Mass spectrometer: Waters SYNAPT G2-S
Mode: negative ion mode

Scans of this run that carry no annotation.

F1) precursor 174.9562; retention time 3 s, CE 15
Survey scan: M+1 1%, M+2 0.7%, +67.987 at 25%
74.9769 100
84.9583 96
128.0736 35
141.1364 29
152.8289 31
158.9179 27

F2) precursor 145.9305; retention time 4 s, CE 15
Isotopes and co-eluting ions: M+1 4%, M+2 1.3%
53.8764 88
63.5668 94
69.1308 100

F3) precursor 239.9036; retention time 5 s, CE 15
118.9665 27
132.9025 26
133.9027 30
136.9339 26
136.9394 29
146.9607 25
149.9091 24
150.9167 100
151.9235 34
152.9139 45
161.0734 25
189.2317 26
203.8259 25
220.8631 91

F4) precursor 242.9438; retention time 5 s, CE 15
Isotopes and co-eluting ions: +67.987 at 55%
118.9673 46
130.9683 79
136.9370 46
147.8914 100
148.8938 38
152.9109 37
178.0527 56
207.8577 67
208.8575 42
208.8700 40
224.8543 52
225.8693 52
226.8789 85
227.8595 42

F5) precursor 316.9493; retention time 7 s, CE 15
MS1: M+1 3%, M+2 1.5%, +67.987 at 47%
92.9209 36
94.0709 63
102.8943 33
112.9864 100
136.9224 43
145.9022 34
169.1245 40
194.8971 48
208.8691 62
228.8918 75
268.9888 37
272.8822 49
305.9797 33
314.2093 51

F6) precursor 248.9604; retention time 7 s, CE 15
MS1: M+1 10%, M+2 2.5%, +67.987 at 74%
112.9863 100
136.9200 60
147.8905 50

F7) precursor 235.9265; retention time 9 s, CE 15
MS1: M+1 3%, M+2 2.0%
102.9496 69
143.8978 26
146.9230 34
146.9355 53
156.8969 41
159.8920 64
160.8909 94
161.8951 51
166.0304 38
174.8981 27
204.8642 36
219.8606 100
220.8545 35
220.8602 29

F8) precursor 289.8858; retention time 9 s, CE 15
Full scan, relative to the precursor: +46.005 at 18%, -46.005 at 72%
82.0668 34
173.8916 22
177.9539 66
208.8586 62
208.8702 40
209.8617 24
224.1070 41
225.8724 26
226.2241 54
226.8770 54
227.8814 49
227.8870 100
244.8493 32
273.8753 47

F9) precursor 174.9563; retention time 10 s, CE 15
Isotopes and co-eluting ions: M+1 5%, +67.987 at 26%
79.9327 42
98.9003 97
102.9705 34
118.9679 66
130.9668 27
131.9685 56
162.9878 73
166.1648 100

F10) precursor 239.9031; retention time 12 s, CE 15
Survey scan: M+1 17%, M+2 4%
86.9762 59
118.9673 84
130.9665 73
132.9054 96
137.9876 59
147.9050 59
149.9082 98
150.9170 71
162.8904 63
164.8969 78
202.8633 86
203.8547 59
207.8545 96
222.8609 100

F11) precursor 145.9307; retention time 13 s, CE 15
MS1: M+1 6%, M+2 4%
99.9246 100
138.8577 59

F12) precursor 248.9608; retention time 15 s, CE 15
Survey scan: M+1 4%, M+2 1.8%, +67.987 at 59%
116.9256 60
116.9300 94
135.9163 26
147.8918 37
184.9693 26
199.7800 91
204.9924 28
205.0663 100
205.7765 39
206.0079 56
221.9924 46
238.1126 79

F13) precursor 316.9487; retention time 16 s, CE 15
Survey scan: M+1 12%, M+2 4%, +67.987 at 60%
112.9837 57
180.9234 20
208.8649 76
209.8740 18
226.8754 42
227.8848 32
227.8902 47
228.8929 100
230.8908 22
243.8743 19
244.8887 48
257.1508 32
266.8918 64
272.8807 38

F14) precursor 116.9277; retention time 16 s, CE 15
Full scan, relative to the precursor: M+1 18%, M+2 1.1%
116.9268 100

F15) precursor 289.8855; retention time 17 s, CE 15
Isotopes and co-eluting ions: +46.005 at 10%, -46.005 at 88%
147.8939 67
161.9219 30
198.9221 70
208.8607 30
208.8667 39
209.8748 89
225.8691 42
226.8752 100
227.8819 53
227.8865 82
230.7707 26

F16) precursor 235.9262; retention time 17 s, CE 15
100.9243 33
101.9415 29
102.9501 29
129.8985 38
131.8973 96
145.9289 100
146.9370 31
149.9119 29
156.8963 29
158.8941 29
160.8931 77
161.9092 60
192.9011 29
219.8624 31

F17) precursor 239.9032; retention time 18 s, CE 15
74.9822 33
118.8719 49
130.9669 96
132.9043 79
133.0425 33
148.8984 61
148.9205 41
151.9147 33
162.8959 46
163.9075 54
166.9125 100
220.8311 43
220.8606 39
222.8565 46

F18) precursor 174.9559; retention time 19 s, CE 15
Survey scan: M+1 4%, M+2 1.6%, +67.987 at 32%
58.9810 29
86.9746 31
116.9277 53
130.9653 100

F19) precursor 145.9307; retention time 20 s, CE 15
69.8392 100

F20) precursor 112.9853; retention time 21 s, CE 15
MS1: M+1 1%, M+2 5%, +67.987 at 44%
56.1348 100
96.8838 59
97.9291 66
99.9263 59

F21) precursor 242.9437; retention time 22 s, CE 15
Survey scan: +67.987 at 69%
78.9570 100
84.9618 76
130.9663 95
145.0649 91
151.8976 35
195.9055 35
205.8321 47
208.8580 90
208.8633 61
223.8593 44
225.8578 87
225.8710 76
226.8797 40
226.9563 80

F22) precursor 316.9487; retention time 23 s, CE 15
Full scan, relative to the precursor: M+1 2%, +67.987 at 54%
69.9967 49
112.9872 34
115.1192 42
119.8607 41
125.1117 38
135.9129 29
209.8665 40
209.8766 70
219.0641 30
220.2421 56
226.8738 100
234.8843 37
275.8135 100
280.7985 38

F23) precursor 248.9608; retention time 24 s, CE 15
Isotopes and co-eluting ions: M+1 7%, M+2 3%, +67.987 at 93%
99.9255 100
136.9308 62
161.1759 76
187.8786 65
208.8842 38

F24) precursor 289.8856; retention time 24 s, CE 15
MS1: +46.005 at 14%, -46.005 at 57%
106.0427 44
199.9408 47
208.8623 47
208.8702 65
209.8804 26
210.8728 24
224.9419 22
225.8719 26
226.8790 36
226.9753 31
227.8490 100
227.8785 67
228.8635 21
244.8861 39

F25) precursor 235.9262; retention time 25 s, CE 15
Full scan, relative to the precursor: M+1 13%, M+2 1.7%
101.9386 30
102.9477 42
102.9517 28
143.8976 79
145.9273 31
146.9375 26
149.9092 50
158.8945 27
160.8931 45
203.8265 52
216.8629 27
218.8538 42
219.8568 45
220.8608 100

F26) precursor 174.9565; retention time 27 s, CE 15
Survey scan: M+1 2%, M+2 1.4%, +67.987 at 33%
99.9251 47
102.9719 34
111.9947 30
132.9926 57
159.9114 100

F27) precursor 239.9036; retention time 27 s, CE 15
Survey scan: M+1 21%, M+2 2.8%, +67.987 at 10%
76.9691 17
118.9649 15
132.9052 51
148.8973 61
149.9084 24
150.9145 100
160.8932 35
162.8934 24
164.0689 19
207.8594 13
220.8320 29
221.8541 13
222.8574 19
222.8618 23

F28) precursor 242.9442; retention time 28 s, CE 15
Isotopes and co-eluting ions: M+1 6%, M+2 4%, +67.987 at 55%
78.9584 25
102.9719 28
114.0895 17
118.9661 17
130.9668 60
132.0238 19
132.9276 15
148.9004 19
207.8593 58
224.8636 100
226.8591 20

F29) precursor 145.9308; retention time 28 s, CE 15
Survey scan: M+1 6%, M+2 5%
145.8918 100

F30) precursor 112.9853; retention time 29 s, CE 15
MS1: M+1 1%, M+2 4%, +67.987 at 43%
99.9264 100

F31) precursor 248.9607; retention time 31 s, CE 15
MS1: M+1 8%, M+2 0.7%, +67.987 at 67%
84.0434 65
113.8814 100
131.8952 23
136.9252 24
170.8837 17
173.9538 36
185.1208 20
211.9712 54
214.9258 18

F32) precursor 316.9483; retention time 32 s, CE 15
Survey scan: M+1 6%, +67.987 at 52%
112.9863 100
142.9452 31
145.0639 17
152.9181 42
157.8846 17
163.9075 18
208.8647 51
210.9566 15
225.8887 15
226.8754 16
227.8776 23
227.8842 34
272.8849 21
273.8839 45

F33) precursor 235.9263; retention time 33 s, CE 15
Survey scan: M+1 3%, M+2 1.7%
78.9581 44
99.9231 40
101.9408 100
103.9514 33
129.9026 65
130.9062 49
143.9011 33
146.9074 56
148.9190 37
160.8930 72
219.8607 60
220.8567 53
221.8612 65
224.0802 37

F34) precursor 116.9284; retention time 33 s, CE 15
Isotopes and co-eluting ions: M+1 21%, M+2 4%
99.9270 100
116.9252 18

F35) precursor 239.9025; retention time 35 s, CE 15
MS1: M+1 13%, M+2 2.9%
52.0785 20
76.9682 16
90.1039 20
148.8994 33
150.9043 19
150.9129 100
151.9157 25
153.9117 21
160.8958 28
168.8478 28
207.8601 22
221.8570 29
225.8698 49
232.1030 21

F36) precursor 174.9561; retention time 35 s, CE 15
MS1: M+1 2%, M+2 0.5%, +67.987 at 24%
86.9732 16
86.9768 33
130.9664 100

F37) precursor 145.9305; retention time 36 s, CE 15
83.9310 100

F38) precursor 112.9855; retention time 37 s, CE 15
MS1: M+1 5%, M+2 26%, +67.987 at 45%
99.9261 100

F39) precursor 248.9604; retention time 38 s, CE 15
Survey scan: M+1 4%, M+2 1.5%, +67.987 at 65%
73.9851 46
105.0657 100
134.9092 46
134.9434 43
140.9879 50
142.0018 79
157.0452 40
187.9892 40
188.9548 37
195.0056 50
215.9467 51
221.7937 56
225.7574 41
232.7832 69

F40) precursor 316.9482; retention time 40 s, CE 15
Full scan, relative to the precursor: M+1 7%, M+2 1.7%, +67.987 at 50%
93.0435 12
112.0020 7
112.9848 100
124.0074 19
144.1123 9
155.0659 10
164.0330 9
168.0288 56
171.0080 17
180.9722 15
188.0788 11
215.9720 8
248.1364 15
300.1328 10

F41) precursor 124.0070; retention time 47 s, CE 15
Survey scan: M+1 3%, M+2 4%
58.0418 8
58.9904 10
71.8948 9
79.9565 8
94.1089 7
96.9608 20
102.0792 8
102.9630 6
106.9620 6
110.8851 6
111.0628 6
113.0202 6
124.0081 100

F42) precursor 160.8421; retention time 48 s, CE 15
116.0491 28
120.0595 41
144.8928 36
145.8919 24
160.8439 100

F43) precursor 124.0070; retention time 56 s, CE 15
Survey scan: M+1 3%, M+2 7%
96.9599 100

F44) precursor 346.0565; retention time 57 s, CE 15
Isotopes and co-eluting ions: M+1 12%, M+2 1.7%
78.9565 100
96.9701 92
116.0733 64
134.0457 55
166.0161 52
183.9945 98
184.8785 48
187.9764 63
205.9707 81
214.9643 70
232.9549 48
254.0671 50
256.0128 88
346.0547 53

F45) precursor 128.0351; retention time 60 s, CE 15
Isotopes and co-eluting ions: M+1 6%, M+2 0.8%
50.0776 27
62.0571 100
65.9191 27
67.9047 18
86.9893 37
92.1133 19
93.0989 62
128.0356 81

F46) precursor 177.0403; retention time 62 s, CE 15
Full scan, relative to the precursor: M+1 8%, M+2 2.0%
108.8958 53
119.0506 55
144.9759 47
163.0408 100

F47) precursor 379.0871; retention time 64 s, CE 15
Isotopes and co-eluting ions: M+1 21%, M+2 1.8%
92.0254 5
108.0196 10
108.1473 2
117.0397 1
135.0306 100
136.0279 1
136.0343 7
187.0064 1
267.0733 90
268.0742 13
269.0746 1
379.0852 4

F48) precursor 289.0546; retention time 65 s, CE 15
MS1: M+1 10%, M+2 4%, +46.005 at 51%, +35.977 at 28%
82.0285 26
110.0235 62
116.9288 40
117.0196 56
128.0343 100
135.0290 63
147.9646 24
150.0241 31
157.0885 21
180.0618 27
203.9729 55
221.0908 37
229.0349 31
244.9958 28

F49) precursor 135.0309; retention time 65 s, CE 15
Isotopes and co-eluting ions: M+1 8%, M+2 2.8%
92.0262 100
107.0331 32
108.0219 36
109.0253 29
135.0304 21

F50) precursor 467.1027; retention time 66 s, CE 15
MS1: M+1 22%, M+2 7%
109.0213 3
110.0228 3
135.0312 36
136.0351 4
137.0367 2
177.9380 2
185.9615 2
188.0460 2
267.0731 100
268.0750 8
349.0752 2
367.0616 4
426.1302 2
467.1070 3

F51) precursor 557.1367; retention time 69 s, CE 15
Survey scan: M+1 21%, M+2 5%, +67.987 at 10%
89.0258 4
92.0237 4
116.9285 3
124.0079 3
135.0309 57
136.0337 4
245.0158 3
267.0734 100
268.0746 11
391.0518 3
425.0948 9
426.0937 3
459.2473 5
557.1356 42

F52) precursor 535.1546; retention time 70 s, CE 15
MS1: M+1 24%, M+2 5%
105.9390 4
118.9528 4
134.9328 4
135.0306 40
157.0780 5
198.0717 4
260.0113 4
267.0720 100
268.0759 11
296.7981 4
309.9943 4
325.0357 4
370.1335 4
406.9769 4

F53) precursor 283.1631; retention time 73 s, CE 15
86.9757 5
108.0194 38
114.9854 6
124.0070 5
130.0880 57
131.0904 5
149.9073 15
150.0413 6
151.0258 100
151.9215 5
165.8669 5
193.0365 6
214.0164 5
238.9315 5

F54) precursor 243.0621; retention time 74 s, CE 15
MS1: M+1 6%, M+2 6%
111.1010 34
147.8913 51
150.0670 77
153.0608 32
157.9666 57
162.0194 98
187.0049 38
198.0624 100
226.8826 45

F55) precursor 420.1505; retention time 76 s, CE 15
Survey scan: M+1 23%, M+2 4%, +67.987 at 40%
92.0260 6
108.0228 6
110.0247 4
130.0871 14
135.0314 65
151.0246 13
151.0299 5
192.0552 4
196.0147 4
211.1006 6
267.0735 100
267.9995 6
268.0765 15
283.1664 8

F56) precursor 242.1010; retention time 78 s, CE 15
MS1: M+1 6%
71.0139 56
82.0282 69
86.9771 81
99.9244 67
102.9707 37
130.0891 65
146.9642 35
152.0339 53
154.0759 100
163.0535 42
168.9842 60
171.9895 47
224.8579 44
228.0504 60

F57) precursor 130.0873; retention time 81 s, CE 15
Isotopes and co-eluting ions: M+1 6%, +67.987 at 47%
83.4127 31
130.0863 100

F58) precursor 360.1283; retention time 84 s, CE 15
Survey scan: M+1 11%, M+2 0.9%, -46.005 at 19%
130.0863 100
131.0893 5
131.0924 9
143.0566 7
159.8908 6
201.9052 5
224.0557 9
224.0909 27
225.0895 11
245.0945 11
277.8996 5
279.0732 9
308.8389 5
327.0434 5

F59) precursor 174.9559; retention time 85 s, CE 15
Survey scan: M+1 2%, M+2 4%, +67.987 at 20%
86.9768 100
130.0878 31
134.0194 36
142.9010 36

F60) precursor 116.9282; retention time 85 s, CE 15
80.4828 41
99.9245 100
100.9256 55
116.9301 50

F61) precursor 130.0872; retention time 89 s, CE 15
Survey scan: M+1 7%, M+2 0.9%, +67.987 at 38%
81.1424 86
130.0866 100

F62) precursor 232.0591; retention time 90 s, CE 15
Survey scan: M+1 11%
72.0085 15
102.9514 98
103.0550 63
115.9581 26
131.0816 76
134.0227 18
144.9560 22
146.9369 13
147.0449 100
162.9295 16
164.0714 67
166.9263 14
168.8618 40
186.9905 14

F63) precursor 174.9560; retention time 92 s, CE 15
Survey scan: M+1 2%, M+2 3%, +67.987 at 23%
102.9678 36
102.9712 100
118.0272 87
149.2234 46

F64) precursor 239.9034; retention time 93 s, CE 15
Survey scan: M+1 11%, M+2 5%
86.9756 97
129.1116 48
130.9083 45
130.9634 35
130.9684 72
132.9044 72
133.9066 100
135.8247 43
150.9130 52
151.9178 62
202.2538 50
222.8607 71
225.8538 31
225.8704 38

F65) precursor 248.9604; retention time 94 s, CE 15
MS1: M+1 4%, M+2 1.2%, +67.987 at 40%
50.0035 100
50.0288 63
50.0545 5
50.9423 11
50.9556 5
50.9666 2
94.0652 3
135.0290 2
149.9065 4
180.0647 3
221.0903 2

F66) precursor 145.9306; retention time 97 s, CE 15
54.2458 100
63.7191 31

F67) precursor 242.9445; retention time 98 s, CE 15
86.0335 50
96.9702 47
107.0694 26
119.0511 37
126.0900 31
128.8851 57
130.9658 27
136.9389 28
142.8936 31
162.0561 66
174.9584 34
207.8582 46
209.0276 100
210.8715 44

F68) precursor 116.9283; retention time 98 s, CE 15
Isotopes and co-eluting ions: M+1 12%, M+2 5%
71.4755 43
86.5405 100
99.9267 46
101.9245 66
116.9264 74

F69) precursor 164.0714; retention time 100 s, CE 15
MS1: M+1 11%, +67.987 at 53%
60.9685 24
62.9144 41
89.0210 65
103.0525 25
103.0553 67
116.0585 21
117.0814 35
126.1580 24
127.8778 27
147.0463 100
164.0700 77

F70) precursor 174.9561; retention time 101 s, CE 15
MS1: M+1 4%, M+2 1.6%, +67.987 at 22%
102.9683 44
130.9633 100
130.9683 56

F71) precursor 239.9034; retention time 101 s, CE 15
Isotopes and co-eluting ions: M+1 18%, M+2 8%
86.9750 27
130.9633 44
131.8956 36
132.9064 50
148.8905 36
149.9096 30
151.0291 32
151.8930 24
174.9539 30
175.7879 29
206.8879 30
221.8614 32
222.8623 100
223.8597 44

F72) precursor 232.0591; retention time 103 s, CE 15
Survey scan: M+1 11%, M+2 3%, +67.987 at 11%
72.9149 4
92.0273 6
101.9385 3
102.9494 4
103.0541 13
112.0330 3
123.8633 4
124.0395 3
146.9388 5
147.0439 35
152.9923 3
164.0716 100
165.0760 9
219.0166 5

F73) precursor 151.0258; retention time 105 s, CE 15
59.1704 32
108.0208 100
136.9343 40

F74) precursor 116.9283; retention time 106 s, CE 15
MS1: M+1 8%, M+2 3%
52.0949 49
96.6353 100
99.9267 34
116.9277 40

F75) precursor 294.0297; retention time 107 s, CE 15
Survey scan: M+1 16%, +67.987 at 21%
107.0390 43
124.0083 17
127.9659 14
134.0463 100
147.0440 33
151.0246 14
164.0728 19
203.0874 31
208.0555 17
214.8201 13
243.8367 13
249.0491 27
267.2024 19
294.0292 22

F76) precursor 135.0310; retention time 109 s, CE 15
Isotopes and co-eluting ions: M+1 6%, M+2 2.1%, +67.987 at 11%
78.0055 86
93.0307 100
107.0314 52
126.9010 45
135.0311 45

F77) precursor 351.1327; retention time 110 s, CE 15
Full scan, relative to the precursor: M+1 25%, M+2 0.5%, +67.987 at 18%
143.9627 50
149.9063 88
151.9260 94
164.0716 54
187.9494 59
189.9725 50
192.0630 49
192.0688 100
216.0039 50
216.8917 56
218.1040 59
221.9583 68
290.8097 52
292.0815 65

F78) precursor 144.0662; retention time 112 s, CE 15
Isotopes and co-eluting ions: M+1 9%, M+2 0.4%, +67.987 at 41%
71.9157 74
102.9529 53
116.1253 94
127.0510 91
139.8351 100

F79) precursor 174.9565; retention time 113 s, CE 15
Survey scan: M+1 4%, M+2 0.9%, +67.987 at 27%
118.9687 38
130.9657 90
146.9620 100

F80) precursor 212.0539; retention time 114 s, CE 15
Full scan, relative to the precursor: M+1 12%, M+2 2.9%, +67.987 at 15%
102.0575 51
111.0110 80
132.0450 34
145.0970 80
167.0354 59
173.0674 100

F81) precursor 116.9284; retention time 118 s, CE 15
99.9262 100
99.9309 22
116.9280 83

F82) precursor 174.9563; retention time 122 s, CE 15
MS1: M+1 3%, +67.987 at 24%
86.9762 29
108.9888 37
130.9634 100
159.0073 78

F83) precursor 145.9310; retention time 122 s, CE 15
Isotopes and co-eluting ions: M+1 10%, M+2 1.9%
51.8286 100
82.5336 71

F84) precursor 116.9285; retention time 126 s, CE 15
99.9261 100
99.9310 17
101.9289 16
116.9287 58

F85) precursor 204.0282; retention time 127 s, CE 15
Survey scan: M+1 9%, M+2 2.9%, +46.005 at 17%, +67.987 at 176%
107.9754 21
122.0236 100
123.0284 27
136.0396 49
137.0487 96
138.0601 48
147.0323 49

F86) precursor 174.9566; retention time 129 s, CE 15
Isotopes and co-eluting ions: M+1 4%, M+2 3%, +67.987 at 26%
79.9578 26
86.9766 100
112.9852 38
118.0268 43
128.8367 90
130.9659 33
138.9369 26
141.8928 88
147.9203 31
147.9865 29

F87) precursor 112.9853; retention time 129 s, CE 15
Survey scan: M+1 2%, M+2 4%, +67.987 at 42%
64.7182 58
99.9287 100

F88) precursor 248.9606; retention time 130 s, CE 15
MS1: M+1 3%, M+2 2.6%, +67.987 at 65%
132.9271 38
137.0264 35
137.0597 46
153.0231 100
166.8662 31
191.0675 31
224.0526 69
234.0743 46

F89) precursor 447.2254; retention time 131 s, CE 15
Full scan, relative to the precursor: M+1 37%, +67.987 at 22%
130.9637 40
174.9569 100
196.0372 18
221.0393 22
230.0411 25
245.0365 35
258.2984 21
285.8363 19
286.1801 18
298.0528 19
351.6650 19
361.8488 21
381.2323 24
382.0898 16

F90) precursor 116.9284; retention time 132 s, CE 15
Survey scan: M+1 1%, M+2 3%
58.5700 38
60.5639 42
61.1059 29
61.7407 28
64.4048 35
69.3935 49
81.9968 63
87.3698 36
89.1312 42
90.1505 30
94.6186 30
96.5529 43
99.9246 100
106.2592 35

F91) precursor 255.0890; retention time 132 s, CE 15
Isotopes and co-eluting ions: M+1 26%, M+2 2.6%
82.9823 36
119.0532 22
148.9007 22
149.9112 100
161.9504 33
164.9493 50
165.9391 19
185.0833 25
188.0916 25
191.1178 34
212.0859 44
212.9309 19
240.0682 58
255.0876 98
